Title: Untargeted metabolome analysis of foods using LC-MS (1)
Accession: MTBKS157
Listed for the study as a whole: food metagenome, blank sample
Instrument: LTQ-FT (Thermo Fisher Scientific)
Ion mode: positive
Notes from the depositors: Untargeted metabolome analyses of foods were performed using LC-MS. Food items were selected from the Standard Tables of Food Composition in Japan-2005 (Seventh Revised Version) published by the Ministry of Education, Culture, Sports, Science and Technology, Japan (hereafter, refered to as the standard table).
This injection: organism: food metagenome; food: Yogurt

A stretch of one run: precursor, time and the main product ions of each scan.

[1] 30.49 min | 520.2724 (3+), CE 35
357.2860: 0.06
462.5724: 0.16
471.7092: 0.18
501.0145: 0.06
559.4113: 0.02
601.8482: 0.13
602.5446: 0.14
631.0700: 0.03
706.9843: 1.00
707.6259: 0.89
708.6544: 0.04

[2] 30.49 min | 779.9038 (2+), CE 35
559.3112: 0.04
631.1074: 0.12
675.3140: 0.07
680.7229: 0.05
693.1819: 0.06
707.2143: 0.36
708.0949: 0.06
748.2349: 1.00
749.1071: 0.16
771.3637: 0.07
1000.6335: 0.11
1055.6401: 0.08
1056.6970: 0.04
1196.7122: 0.06
1197.7048: 0.06
1260.6747: 0.27
1261.6492: 0.18
1262.7565: 0.05

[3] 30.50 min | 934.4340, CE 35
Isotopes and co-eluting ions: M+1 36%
563.2926: 0.04
581.3003: 0.13
599.3986: 0.21
617.4845: 0.08
652.3450: 0.38
653.2916: 0.19
670.2855: 0.48
688.3314: 0.12
733.4434: 0.07
746.3870: 0.52
751.3996: 1.00
752.3666: 0.16
759.3520: 0.05
769.3940: 0.87
787.4374: 0.59
880.3782: 0.04
898.4369: 0.06
916.4018: 0.17

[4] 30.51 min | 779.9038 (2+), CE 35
559.4896: 0.04
631.1425: 0.13
675.3085: 0.08
680.5967: 0.09
693.1175: 0.04
707.1717: 0.38
739.4406: 0.08
748.2011: 1.00
771.3039: 0.08
1000.5779: 0.14
1001.6689: 0.06
1055.6875: 0.10
1056.7195: 0.05
1196.7422: 0.09
1197.8303: 0.04
1202.6772: 0.05
1260.6646: 0.39
1261.7511: 0.17

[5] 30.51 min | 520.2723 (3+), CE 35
357.2351: 0.06
462.6188: 0.16
471.7790: 0.19
501.0344: 0.09
559.4683: 0.03
602.0740: 0.26
603.0521: 0.05
630.9582: 0.03
706.9490: 1.00
707.6721: 0.95
708.6177: 0.04

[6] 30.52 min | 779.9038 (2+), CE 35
631.0314: 0.11
675.2413: 0.08
680.7232: 0.08
693.3395: 0.05
707.2062: 0.29
739.3564: 0.04
748.2285: 1.00
749.1202: 0.14
771.3519: 0.07
1000.5204: 0.13
1001.5764: 0.06
1055.6636: 0.10
1196.6808: 0.08
1197.7272: 0.04
1202.7236: 0.05
1260.6571: 0.35
1261.6986: 0.19
1262.7981: 0.05

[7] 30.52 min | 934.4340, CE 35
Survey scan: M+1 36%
581.3380: 0.14
582.2839: 0.07
599.3231: 0.23
617.4064: 0.08
652.3448: 0.35
653.3264: 0.28
670.2897: 0.50
671.3207: 0.13
688.3380: 0.14
746.3976: 0.62
747.5159: 0.21
751.3939: 1.00
752.3494: 0.50
769.2881: 0.94
770.3320: 0.31
787.3901: 0.77
788.3742: 0.21
916.4427: 0.19

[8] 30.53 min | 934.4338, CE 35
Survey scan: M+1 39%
581.3901: 0.15
599.3233: 0.22
617.3873: 0.05
634.3670: 0.05
652.3915: 0.38
653.3216: 0.19
670.2729: 0.44
688.4063: 0.12
724.2959: 0.04
733.3522: 0.06
746.4622: 0.57
751.3845: 1.00
752.2946: 0.18
759.4041: 0.04
769.3278: 0.82
787.3733: 0.60
898.4128: 0.05
916.4196: 0.16

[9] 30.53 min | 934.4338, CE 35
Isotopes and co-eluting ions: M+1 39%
581.3383: 0.13
599.3343: 0.22
617.2594: 0.09
652.3862: 0.38
653.3097: 0.23
670.2800: 0.46
671.3176: 0.08
688.3340: 0.13
746.4232: 0.64
747.5325: 0.11
751.3746: 1.00
752.3886: 0.39
769.3286: 1.00
770.3599: 0.17
787.3806: 0.77
788.4474: 0.15
898.3711: 0.06
916.4401: 0.18

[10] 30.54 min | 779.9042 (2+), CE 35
299.3125: 0.04
630.9995: 0.10
680.6754: 0.10
692.9771: 0.04
707.0070: 0.26
707.6307: 0.08
739.3929: 0.06
748.1962: 1.00
762.6538: 0.04
771.3004: 0.06
1000.5430: 0.14
1001.5441: 0.05
1055.6440: 0.10
1196.6865: 0.10
1197.7554: 0.04
1202.6885: 0.05
1260.6859: 0.39
1261.7732: 0.16

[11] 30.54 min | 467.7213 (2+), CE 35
148.0278: 0.12
318.1965: 0.20
387.2566: 0.04
394.3431: 0.04
447.2945: 0.09
449.8562: 0.24
458.8022: 0.11
488.2735: 0.06
548.2930: 0.03
599.3012: 0.14
617.3395: 0.66
652.4349: 0.04
670.4544: 0.05
688.4272: 0.12
746.5410: 0.09
751.3498: 0.12
769.3818: 0.35
787.3729: 1.00

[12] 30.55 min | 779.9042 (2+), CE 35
631.1113: 0.11
680.6861: 0.09
707.2208: 0.33
739.4036: 0.04
748.2745: 1.00
749.1308: 0.09
771.2108: 0.05
771.9793: 0.04
1000.5471: 0.08
1001.5334: 0.07
1055.6553: 0.08
1056.7401: 0.04
1196.7709: 0.06
1197.7469: 0.05
1202.6575: 0.05
1260.6713: 0.30
1261.6885: 0.16
1262.6973: 0.05

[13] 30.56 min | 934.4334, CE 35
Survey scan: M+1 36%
581.3213: 0.13
599.4256: 0.22
617.4156: 0.07
634.4338: 0.06
652.3202: 0.34
653.2510: 0.22
670.2614: 0.47
688.2827: 0.11
724.3279: 0.04
733.3870: 0.07
746.4373: 0.59
751.4000: 1.00
752.3309: 0.18
759.3295: 0.06
769.3727: 0.90
787.3893: 0.63
898.4356: 0.04
916.4292: 0.18

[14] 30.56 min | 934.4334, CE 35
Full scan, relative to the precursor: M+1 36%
581.3022: 0.14
599.3377: 0.22
617.2858: 0.10
652.3859: 0.36
653.3122: 0.23
670.3203: 0.50
671.2629: 0.10
688.3546: 0.13
746.4079: 0.57
747.5074: 0.14
751.3649: 1.00
752.3840: 0.43
769.3384: 0.95
770.3939: 0.20
787.4003: 0.74
788.4378: 0.17
916.4262: 0.19
917.5095: 0.06

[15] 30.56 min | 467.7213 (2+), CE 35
147.9823: 0.09
247.2169: 0.03
318.2145: 0.20
387.2172: 0.04
394.2152: 0.03
447.2510: 0.08
449.7453: 0.27
458.8205: 0.10
488.2172: 0.07
548.2958: 0.05
599.3627: 0.12
617.2793: 0.55
670.2742: 0.06
688.2961: 0.11
746.4467: 0.08
751.4882: 0.11
769.3398: 0.28
787.4614: 1.00

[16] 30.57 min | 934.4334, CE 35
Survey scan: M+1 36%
600.3405: 0.24
653.4266: 0.40
654.3792: 0.37
670.3028: 0.22
671.2708: 0.55
672.3407: 0.32
746.4239: 0.18
747.4091: 0.65
748.4859: 0.48
751.5105: 0.31
752.4243: 0.99
753.3813: 1.00
769.3245: 0.24
770.3599: 0.96
771.3668: 0.87
788.4378: 0.66
789.3929: 0.54
918.5372: 0.20

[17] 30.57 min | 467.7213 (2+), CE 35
148.0431: 0.09
247.1620: 0.06
318.1827: 0.21
387.1784: 0.05
447.2104: 0.07
449.8766: 0.25
458.7856: 0.22
488.2391: 0.07
548.3701: 0.05
599.2836: 0.12
617.2903: 0.54
618.4536: 0.09
688.3145: 0.09
746.3477: 0.06
751.4189: 0.10
769.3604: 0.29
787.3347: 1.00
788.4720: 0.15

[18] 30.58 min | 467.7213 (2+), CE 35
148.0265: 0.09
247.2023: 0.04
318.2133: 0.20
387.2795: 0.03
447.3053: 0.08
449.7408: 0.26
458.7755: 0.12
488.2950: 0.06
548.2846: 0.05
581.4129: 0.03
599.2806: 0.13
617.3056: 0.57
670.3238: 0.05
688.3242: 0.11
746.4252: 0.09
751.4813: 0.10
769.3293: 0.28
787.3662: 1.00

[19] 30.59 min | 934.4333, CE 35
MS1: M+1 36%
600.3127: 0.15
653.3430: 0.37
654.3089: 0.26
670.5002: 0.18
671.3772: 0.38
746.3933: 0.17
747.4125: 0.53
748.4453: 0.15
751.4306: 0.20
752.3958: 1.00
753.4009: 0.56
769.5511: 0.22
770.3873: 0.82
771.4789: 0.36
787.5406: 0.13
788.4202: 0.65
789.4495: 0.24
917.3853: 0.19

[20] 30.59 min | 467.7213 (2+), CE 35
147.9742: 0.10
247.1382: 0.05
318.1323: 0.22
447.2303: 0.06
449.8820: 0.25
458.7711: 0.16
488.2509: 0.05
548.2947: 0.05
599.3693: 0.10
617.2964: 0.58
618.4893: 0.04
670.3316: 0.05
688.3705: 0.10
746.5069: 0.07
751.3883: 0.09
769.3316: 0.27
787.3973: 1.00
788.3930: 0.15

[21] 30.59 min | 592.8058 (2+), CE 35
494.3508: 1.00
495.4459: 0.25
511.1176: 0.07
519.9765: 0.09
575.2708: 0.08
576.1334: 0.12
584.2083: 0.74
585.0777: 0.21
673.4203: 0.07
691.3858: 0.92
692.4278: 0.34
738.4946: 0.09
809.5225: 0.12
828.5085: 0.09
937.4807: 0.21
938.5848: 0.11
1038.5846: 0.20
1039.6589: 0.10

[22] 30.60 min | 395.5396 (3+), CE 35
337.4293: 0.04
346.4305: 0.02
351.4630: 0.03
374.6779: 0.06
378.3970: 0.04
384.0510: 1.00
389.7104: 0.03
469.2246: 0.03
489.2433: 0.03
489.8859: 0.02
494.3801: 0.03
511.1335: 0.05
520.0961: 0.13

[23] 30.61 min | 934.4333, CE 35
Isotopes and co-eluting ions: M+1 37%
600.3280: 0.17
653.3425: 0.38
654.2824: 0.24
670.3043: 0.17
671.2890: 0.37
746.3986: 0.17
747.4232: 0.57
748.3858: 0.21
751.5298: 0.26
752.4377: 1.00
753.3759: 0.56
769.3029: 0.20
770.3550: 0.92
771.3875: 0.32
787.6567: 0.22
788.4509: 0.59
789.5117: 0.23
917.4496: 0.22

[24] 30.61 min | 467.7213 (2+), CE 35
148.0412: 0.12
247.2159: 0.05
318.0944: 0.20
447.2321: 0.09
449.7277: 0.18
450.3511: 0.07
458.8062: 0.21
488.1945: 0.07
548.2639: 0.06
599.2273: 0.10
617.3149: 0.66
618.3940: 0.09
688.3421: 0.12
746.4630: 0.09
751.4075: 0.10
769.3176: 0.28
787.3469: 1.00
788.4033: 0.16

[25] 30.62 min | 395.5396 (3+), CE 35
337.4660: 0.05
346.8265: 0.03
351.3888: 0.02
374.6662: 0.04
378.3134: 0.05
384.0440: 1.00
384.9928: 0.03
389.6163: 0.03
469.3432: 0.04
489.4028: 0.04
494.3718: 0.03
511.0993: 0.05
520.0672: 0.16

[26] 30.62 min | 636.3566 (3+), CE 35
444.3210: 0.07
525.3521: 0.06
531.2719: 0.54
569.4269: 0.33
575.2509: 1.00
583.5710: 0.07
586.6520: 0.11
592.4756: 0.14
640.7368: 0.07
732.6312: 0.36
787.0782: 0.07
796.2166: 0.52
831.5018: 0.08
832.1205: 0.09
853.4253: 0.08
854.0911: 0.06
862.2986: 0.68
888.2798: 0.77

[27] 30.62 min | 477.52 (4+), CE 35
468.9239: 0.05
531.2913: 0.25
554.8619: 0.09
586.6323: 0.16
592.6596: 1.00
796.2626: 0.16

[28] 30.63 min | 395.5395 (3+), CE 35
337.2703: 0.04
346.6909: 0.03
351.4974: 0.03
374.5004: 0.02
378.2975: 0.05
384.0390: 1.00
389.6194: 0.03
469.3016: 0.02
489.5610: 0.06
494.3994: 0.03
511.0851: 0.04
520.0016: 0.13

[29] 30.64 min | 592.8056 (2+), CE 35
494.3481: 1.00
495.3765: 0.30
519.9913: 0.10
575.3058: 0.14
576.1876: 0.09
584.2416: 0.88
584.9411: 0.15
691.4059: 0.92
692.3992: 0.32
693.5200: 0.08
738.4409: 0.12
809.5266: 0.15
810.5438: 0.09
828.5264: 0.12
937.5615: 0.18
938.6833: 0.10
1038.6444: 0.21
1039.5972: 0.10

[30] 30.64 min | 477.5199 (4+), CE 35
468.9278: 0.04
493.6139: 0.02
525.1260: 0.02
531.2062: 0.28
548.8952: 0.03
554.8848: 0.12
569.3453: 0.04
575.2427: 0.04
583.2216: 0.02
586.5422: 0.16
592.5453: 1.00
630.9205: 0.02
796.2458: 0.18

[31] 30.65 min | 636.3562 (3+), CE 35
531.1093: 0.37
531.7123: 0.26
569.5289: 0.32
575.3646: 1.00
583.5135: 0.10
586.5952: 0.12
592.6358: 0.24
732.7147: 0.40
739.7323: 0.10
796.3050: 0.48
797.0970: 0.09
831.5695: 0.13
832.2449: 0.13
853.6906: 0.19
862.1653: 0.36
862.8012: 0.35
888.0287: 0.29
888.8255: 0.57

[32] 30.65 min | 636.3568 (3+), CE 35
444.3505: 0.08
525.2501: 0.11
531.3253: 0.50
569.4595: 0.34
575.2130: 1.00
583.3277: 0.08
586.4824: 0.12
592.6146: 0.22
640.4937: 0.05
732.7508: 0.39
739.7714: 0.09
787.2332: 0.05
796.2745: 0.65
831.7350: 0.24
853.6584: 0.19
862.3041: 0.75
888.3024: 0.72
1898.9216: 0.07

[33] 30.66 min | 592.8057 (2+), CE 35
494.3747: 0.84
495.3609: 0.22
511.1202: 0.06
519.8931: 0.06
535.6005: 0.08
575.3871: 0.12
576.1740: 0.11
584.2488: 0.65
585.0632: 0.11
691.3860: 1.00
692.4166: 0.31
738.5185: 0.10
809.5140: 0.12
810.4472: 0.07
937.5873: 0.19
938.5117: 0.10
1038.6189: 0.19
1039.7388: 0.09

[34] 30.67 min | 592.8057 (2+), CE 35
494.3358: 0.99
495.3925: 0.30
511.2745: 0.09
520.0655: 0.11
575.3597: 0.08
576.0327: 0.14
584.1838: 0.66
584.9797: 0.24
691.3887: 1.00
692.4033: 0.37
738.4749: 0.10
809.5226: 0.14
810.6199: 0.12
828.4028: 0.11
937.5947: 0.21
938.6230: 0.10
1038.6072: 0.20
1039.6313: 0.11

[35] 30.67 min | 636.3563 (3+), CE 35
444.4301: 0.08
531.3471: 0.46
569.6337: 0.23
575.3541: 1.00
586.6217: 0.06
592.7083: 0.18
640.7452: 0.06
732.6703: 0.27
739.8083: 0.10
796.0405: 0.29
796.7855: 0.26
831.5103: 0.10
832.2276: 0.10
853.5684: 0.11
862.1581: 0.38
862.8687: 0.38
888.0715: 0.32
888.7661: 0.39

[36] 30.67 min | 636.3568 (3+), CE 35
444.3132: 0.09
525.3664: 0.07
531.2312: 0.69
569.5172: 0.43
575.2417: 1.00
586.4696: 0.08
592.5261: 0.23
640.5212: 0.07
732.6740: 0.37
739.5422: 0.07
786.9833: 0.07
787.9207: 0.05
796.2872: 0.62
831.8386: 0.31
853.4749: 0.13
854.1990: 0.08
862.3255: 0.81
888.3259: 0.79

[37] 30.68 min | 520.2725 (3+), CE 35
357.2925: 0.03
462.7105: 0.07
471.9587: 0.12
501.0486: 0.05
559.3209: 0.02
602.2176: 0.16
603.0778: 0.03
707.3221: 1.00
708.1814: 0.30

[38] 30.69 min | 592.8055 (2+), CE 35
494.4230: 1.00
495.4296: 0.23
511.0389: 0.08
520.0725: 0.16
575.5383: 0.20
584.1997: 0.71
584.9655: 0.09
673.4852: 0.06
691.4196: 0.94
692.4313: 0.36
738.5374: 0.10
809.5347: 0.12
810.5302: 0.10
828.4778: 0.12
937.6088: 0.17
938.6183: 0.11
1038.5833: 0.21
1039.6382: 0.10

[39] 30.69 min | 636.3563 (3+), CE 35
444.3699: 0.07
531.3658: 0.53
569.5967: 0.27
575.3456: 1.00
583.3100: 0.08
586.6721: 0.15
592.6522: 0.16
732.7573: 0.31
796.3154: 0.46
797.1400: 0.07
808.4907: 0.06
831.7217: 0.18
853.4913: 0.06
854.2437: 0.08
862.1138: 0.29
862.8243: 0.39
888.3389: 0.60
889.2491: 0.12

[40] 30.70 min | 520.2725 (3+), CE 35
357.3055: 0.03
462.6945: 0.09
472.0007: 0.11
501.0714: 0.04
602.2439: 0.16
603.1164: 0.04
698.8543: 0.02
707.3428: 1.00
708.2115: 0.32

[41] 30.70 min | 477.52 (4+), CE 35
531.2056: 0.28
548.8318: 0.03
554.8966: 0.10
575.2523: 0.04
583.3666: 0.04
586.5400: 0.12
592.5295: 1.00
593.4326: 0.02
796.0526: 0.13
796.6591: 0.05

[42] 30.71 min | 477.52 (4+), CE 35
468.9539: 0.02
531.2932: 0.31
554.9032: 0.11
569.4449: 0.02
575.3292: 0.06
583.3145: 0.05
586.6171: 0.17
592.6183: 1.00
630.9830: 0.04
787.2802: 0.02
796.0925: 0.11
796.7413: 0.08

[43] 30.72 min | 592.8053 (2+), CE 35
494.3514: 1.00
495.4139: 0.24
511.2417: 0.11
520.0218: 0.13
575.2594: 0.11
576.1228: 0.12
584.2753: 0.85
673.3840: 0.10
691.3691: 0.94
692.4016: 0.32
738.4265: 0.11
809.4890: 0.12
810.5277: 0.07
828.4402: 0.08
937.5905: 0.19
938.5684: 0.09
1038.6018: 0.23
1039.5869: 0.12

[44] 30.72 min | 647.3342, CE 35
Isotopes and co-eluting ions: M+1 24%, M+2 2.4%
230.1837: 0.03
317.2465: 0.03
329.1901: 0.02
347.2770: 0.05
394.1108: 0.04
411.2184: 0.11
429.1651: 0.15
430.3284: 0.09
448.3395: 0.20
481.2425: 0.03
498.2902: 0.19
499.3573: 0.05
516.2489: 0.35
594.2651: 0.03
611.2938: 0.15
612.3937: 0.08
629.3665: 1.00
630.4197: 0.08

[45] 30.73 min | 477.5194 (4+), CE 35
469.3253: 0.02
525.1694: 0.02
531.2801: 0.31
548.9039: 0.02
554.8782: 0.11
569.5166: 0.03
575.3340: 0.03
583.3243: 0.03
586.6182: 0.17
592.6440: 1.00
593.9023: 0.03
631.0410: 0.02
796.2813: 0.16

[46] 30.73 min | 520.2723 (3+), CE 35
357.2962: 0.03
462.7390: 0.09
471.9393: 0.13
501.0159: 0.05
602.2071: 0.18
603.1589: 0.03
698.2433: 0.02
707.2692: 1.00
708.1162: 0.36

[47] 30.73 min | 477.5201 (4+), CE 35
468.8956: 0.03
531.2477: 0.32
554.8049: 0.11
569.4689: 0.03
575.1777: 0.05
583.1809: 0.03
586.5693: 0.16
592.5396: 1.00
593.5231: 0.03
630.9206: 0.03
796.1869: 0.19

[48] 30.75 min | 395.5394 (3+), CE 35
337.2944: 0.05
346.7370: 0.05
351.2690: 0.02
374.5790: 0.05
378.0183: 0.07
383.9207: 1.00
469.3304: 0.05
489.3867: 0.07
494.3985: 0.04
510.9448: 0.05
520.0118: 0.13

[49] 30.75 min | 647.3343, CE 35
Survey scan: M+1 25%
230.1187: 0.05
329.2992: 0.03
347.2534: 0.06
394.2292: 0.06
411.2979: 0.15
429.1844: 0.12
430.2761: 0.12
448.1796: 0.28
480.2606: 0.03
481.2136: 0.03
498.2841: 0.20
499.3440: 0.05
516.2947: 0.37
594.3835: 0.04
611.3768: 0.14
612.4675: 0.09
629.3704: 1.00
630.4210: 0.10

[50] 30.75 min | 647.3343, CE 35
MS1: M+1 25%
347.3124: 0.07
411.1933: 0.13
412.2117: 0.10
429.2247: 0.16
430.2621: 0.21
431.3409: 0.06
448.2323: 0.29
449.3394: 0.14
498.2937: 0.18
499.3111: 0.16
516.3035: 0.41
517.2800: 0.23
594.3365: 0.07
611.3929: 0.14
612.4124: 0.21
629.3239: 0.80
630.3758: 1.00
631.4164: 0.08

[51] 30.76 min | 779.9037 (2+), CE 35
630.9819: 0.09
631.6788: 0.05
680.7307: 0.09
706.9391: 0.22
707.6893: 0.18
748.2335: 1.00
749.1595: 0.23
771.4059: 0.13
1000.5370: 0.11
1001.5714: 0.07
1055.6194: 0.10
1056.7035: 0.07
1196.6959: 0.08
1197.7908: 0.06
1202.6281: 0.05
1260.6692: 0.32
1261.6429: 0.19
1262.7085: 0.08

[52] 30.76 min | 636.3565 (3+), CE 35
444.3096: 0.10
531.3303: 0.62
569.5446: 0.29
575.4269: 1.00
586.4573: 0.07
592.7401: 0.20
732.4857: 0.18
733.1935: 0.21
739.6111: 0.10
796.3477: 0.39
797.2869: 0.08
831.7718: 0.18
853.4079: 0.08
854.1282: 0.09
862.3162: 0.55
863.1914: 0.15
888.3215: 0.51
889.2080: 0.21

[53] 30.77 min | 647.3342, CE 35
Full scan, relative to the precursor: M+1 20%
230.1241: 0.05
317.3140: 0.02
329.3242: 0.03
347.1135: 0.05
394.2337: 0.05
411.2367: 0.13
429.2129: 0.13
430.2208: 0.10
448.2357: 0.22
481.3705: 0.02
498.2445: 0.17
499.2766: 0.03
516.2410: 0.39
594.3478: 0.03
611.3528: 0.16
612.3585: 0.08
629.3591: 1.00
630.4371: 0.08

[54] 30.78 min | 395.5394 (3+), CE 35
337.2440: 0.05
346.6375: 0.03
351.3236: 0.03
374.5921: 0.03
378.1100: 0.06
383.9393: 1.00
469.2946: 0.04
489.3465: 0.06
494.3760: 0.03
510.8557: 0.06
519.8204: 0.13

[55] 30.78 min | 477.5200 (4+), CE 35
468.8865: 0.05
531.3338: 0.27
554.9557: 0.12
575.4382: 0.03
583.2183: 0.02
586.6966: 0.15
592.6507: 1.00
593.8820: 0.02
796.2864: 0.13

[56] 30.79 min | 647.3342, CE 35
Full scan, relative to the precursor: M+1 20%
411.2419: 0.16
412.2526: 0.09
429.2744: 0.21
430.2524: 0.24
431.2938: 0.08
448.2305: 0.26
449.3321: 0.17
481.2596: 0.07
498.3254: 0.20
499.3301: 0.21
516.2961: 0.50
517.3416: 0.35
611.3550: 0.17
612.3275: 0.24
613.4135: 0.12
629.3747: 1.00
630.3987: 0.99
631.3522: 0.10

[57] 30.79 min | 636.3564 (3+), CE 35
444.3428: 0.08
525.3170: 0.05
531.3694: 0.60
569.5695: 0.30
575.3848: 1.00
583.3288: 0.05
586.6487: 0.07
592.6580: 0.25
732.6585: 0.29
733.6063: 0.06
796.3268: 0.40
797.2762: 0.11
831.8029: 0.19
853.6041: 0.12
862.0842: 0.32
862.8011: 0.42
888.3325: 0.56
889.2834: 0.15

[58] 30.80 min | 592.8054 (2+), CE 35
476.3957: 0.08
494.3580: 1.00
495.4474: 0.14
520.0083: 0.11
575.6134: 0.21
584.2408: 0.74
673.4390: 0.07
674.4253: 0.07
691.4252: 0.98
692.4822: 0.23
738.4410: 0.12
809.4726: 0.10
810.5496: 0.09
828.4827: 0.10
937.5356: 0.19
938.5783: 0.09
1038.6780: 0.16
1039.6819: 0.10

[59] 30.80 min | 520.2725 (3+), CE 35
357.2459: 0.03
462.4101: 0.07
471.8018: 0.09
501.0170: 0.04
602.0292: 0.18
707.1182: 1.00
708.3209: 0.02

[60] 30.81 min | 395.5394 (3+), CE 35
337.2552: 0.04
340.9770: 0.02
346.6866: 0.04
374.4000: 0.03
378.2084: 0.06
383.9352: 1.00
469.4776: 0.06
489.4505: 0.07
494.4070: 0.04
510.8700: 0.04
519.8295: 0.14

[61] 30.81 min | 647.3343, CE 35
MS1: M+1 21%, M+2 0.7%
230.1440: 0.05
347.1946: 0.06
394.1128: 0.05
411.2148: 0.15
412.2377: 0.07
429.2257: 0.15
430.2695: 0.18
448.2709: 0.29
449.3691: 0.08
481.3108: 0.05
498.3020: 0.18
499.3484: 0.11
516.2580: 0.43
517.2847: 0.15
611.3837: 0.15
612.3689: 0.15
629.4160: 1.00
630.3804: 0.67

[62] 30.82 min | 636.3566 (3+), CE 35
444.2966: 0.10
531.4222: 0.50
569.7025: 0.22
575.4047: 1.00
583.4786: 0.08
586.5984: 0.07
592.9080: 0.23
732.6951: 0.28
733.5527: 0.08
796.3172: 0.35
797.1718: 0.13
831.8007: 0.17
853.7431: 0.12
862.2756: 0.57
863.0851: 0.16
879.9189: 0.07
888.3134: 0.51
889.2189: 0.22

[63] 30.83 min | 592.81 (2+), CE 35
476.3719: 0.07
494.3536: 1.00
495.4451: 0.16
511.0369: 0.08
575.3137: 0.13
576.0132: 0.08
584.1440: 0.58
673.4186: 0.08
691.4359: 0.91
692.4943: 0.26
738.4876: 0.10
809.4872: 0.10
810.5311: 0.07
828.4609: 0.09
937.5372: 0.19
938.6658: 0.09
1038.5736: 0.22
1039.5966: 0.10

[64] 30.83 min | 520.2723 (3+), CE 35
357.2703: 0.03
462.4453: 0.09
471.8069: 0.10
500.9595: 0.04
601.9030: 0.11
602.5197: 0.02
707.1184: 1.00

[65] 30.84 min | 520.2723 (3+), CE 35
357.3157: 0.03
462.5192: 0.09
471.9280: 0.07
500.9142: 0.04
601.9405: 0.12
602.6440: 0.06
707.2115: 1.00
708.0050: 0.07

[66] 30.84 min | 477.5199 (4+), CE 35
469.0403: 0.05
531.3422: 0.23
554.9218: 0.12
569.4057: 0.02
575.3808: 0.04
583.4222: 0.02
586.6339: 0.15
592.6934: 1.00
631.1112: 0.04
796.3357: 0.14

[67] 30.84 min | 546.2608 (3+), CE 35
432.5408: 0.04
458.4001: 0.06
462.6265: 0.05
464.1786: 0.03
468.3794: 0.17
474.3303: 0.11
480.3539: 0.06
486.4230: 0.06
492.3808: 0.03
528.5246: 0.22
534.4150: 1.00
695.4062: 0.04
720.1815: 0.04
728.1956: 0.02
729.0735: 0.04
736.9073: 0.07
737.9145: 0.10
746.1486: 0.05

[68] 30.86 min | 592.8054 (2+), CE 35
494.3294: 0.95
495.4712: 0.17
511.5224: 0.08
519.9387: 0.12
575.4987: 0.21
583.9368: 0.45
584.5538: 0.40
673.4540: 0.10
691.4073: 1.00
692.4254: 0.22
738.5165: 0.09
809.5056: 0.16
810.5950: 0.08
828.4689: 0.11
937.5458: 0.22
941.5710: 0.08
1038.5706: 0.15
1039.6472: 0.10

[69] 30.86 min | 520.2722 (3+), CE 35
357.2794: 0.03
462.3981: 0.10
471.6458: 0.11
500.8961: 0.04
559.4047: 0.02
602.0388: 0.17
698.1137: 0.02
707.1178: 1.00

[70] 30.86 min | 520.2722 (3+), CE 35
357.2812: 0.03
462.5127: 0.07
471.9114: 0.09
500.9630: 0.03
602.1793: 0.16
707.1935: 1.00
708.0828: 0.05

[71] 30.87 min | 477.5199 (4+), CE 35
468.9411: 0.02
531.3418: 0.22
555.0447: 0.10
569.3365: 0.03
583.3718: 0.03
586.7461: 0.15
592.7091: 1.00
631.0869: 0.03
796.3448: 0.15

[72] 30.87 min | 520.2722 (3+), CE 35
357.2943: 0.03
462.4573: 0.07
471.8538: 0.08
500.8111: 0.03
559.4376: 0.02
602.1337: 0.15
707.2148: 1.00
708.0825: 0.15

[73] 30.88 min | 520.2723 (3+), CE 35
357.3358: 0.03
462.6273: 0.08
471.7139: 0.10
501.0190: 0.04
602.1367: 0.15
707.2430: 1.00

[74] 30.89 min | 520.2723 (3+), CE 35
357.2539: 0.03
462.5638: 0.08
471.5679: 0.06
472.1888: 0.05
500.8484: 0.04
602.1003: 0.15
603.0090: 0.03
698.2985: 0.02
707.2234: 1.00
708.1061: 0.14
